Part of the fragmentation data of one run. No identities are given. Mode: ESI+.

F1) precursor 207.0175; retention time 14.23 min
strong (>30%): 115.9641 133.9747 184.0015 202.0777
medium (5-30%): 156.9906 165.1135 165.9910 203.0826 207.0176
weak (<5%): 95.0855 133.1015 142.9750 147.0807 147.1167 161.0960 166.0981 178.9904 189.0913

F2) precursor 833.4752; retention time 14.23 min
strong (>30%): 202.0777 833.4761
medium (5-30%): 203.0822 282.9799 313.2731 577.2363
weak (<5%): 100.1129 122.0729 123.9262 313.2060 399.8696 450.6895 595.2443

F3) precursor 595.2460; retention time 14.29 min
strong (>30%): 202.0777 595.2457
medium (5-30%): 203.0839 282.9797
weak (<5%): 126.1053 134.1607 144.1836 262.1534 313.2056 391.7313 402.3003 440.8066 535.2274

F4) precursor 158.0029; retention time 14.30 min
strong (>30%): 125.0025
medium (5-30%): 97.0076 106.9919 130.0079 148.0185 158.0028
weak (<5%): 78.9971 102.0912 120.0235 152.9975

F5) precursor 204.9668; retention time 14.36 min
strong (>30%): 114.9715 202.0777
medium (5-30%): 113.9637 131.9744 132.9823 154.9904 176.9719 194.9821 203.0834
weak (<5%): 50.9738 61.9448 83.9641 121.9311 137.9875 155.9985 159.1170 162.1031 187.1112

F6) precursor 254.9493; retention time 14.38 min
strong (>30%): 202.0777
medium (5-30%): 121.9660 123.9643 128.8649 187.9019 195.1385 203.0820 213.9229 231.8912
weak (<5%): 144.9820 153.0907

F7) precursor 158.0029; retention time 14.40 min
strong (>30%): 125.0025
medium (5-30%): 97.0076 106.9919 130.0080 148.0185 158.0029
weak (<5%): 78.9968 114.9716 120.0234 147.0234 152.9973

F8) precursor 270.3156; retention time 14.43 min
strong (>30%): 202.0777 270.3156
medium (5-30%): 203.0824
weak (<5%): 64.0387 88.0298 186.2219 206.7630 213.2455 222.1608

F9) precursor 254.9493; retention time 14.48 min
strong (>30%): 202.0777
medium (5-30%): 121.9661 123.9645 128.8647 187.9019 195.1378 203.0844 213.9227 231.8911
weak (<5%): 97.1094 140.9756 144.9822 208.8752 231.9336 236.9384

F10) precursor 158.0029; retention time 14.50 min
strong (>30%): 125.0025
medium (5-30%): 97.0076 106.9919 130.0079 148.0185 158.0028
weak (<5%): 78.9969 114.9715 120.0235 152.9974 153.9561

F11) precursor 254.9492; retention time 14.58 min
strong (>30%): 202.0777
medium (5-30%): 121.9663 123.9645 128.8646 187.9020 195.1382 203.0829 213.9229 226.9546 231.8916 236.9391
weak (<5%): 109.1012 159.8994 169.9334

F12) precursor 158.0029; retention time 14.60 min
strong (>30%): 125.0024
medium (5-30%): 97.0075 106.9919 148.0184 158.0027
weak (<5%): 78.9969 114.9714 120.0234 130.0078 147.0233 152.9974

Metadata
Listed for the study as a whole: Synechococcus, environmental samples
Acquired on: Orbitrap Exploris 480
Preparation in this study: Seawater DOM extracted by PPL SPE, mixed with Synechococcus methanol extract, redissolved in 50% methanol. Hypersil Gold C18 column, water/acetonitrile with 0.1% formic acid gradient, Orbitrap Exploris 480, HESI positive mode, MS2 DDA.
Method: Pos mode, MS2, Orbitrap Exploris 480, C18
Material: algal extract only
Title: DOM Interlab Ring Trial LCMS - Lab 26
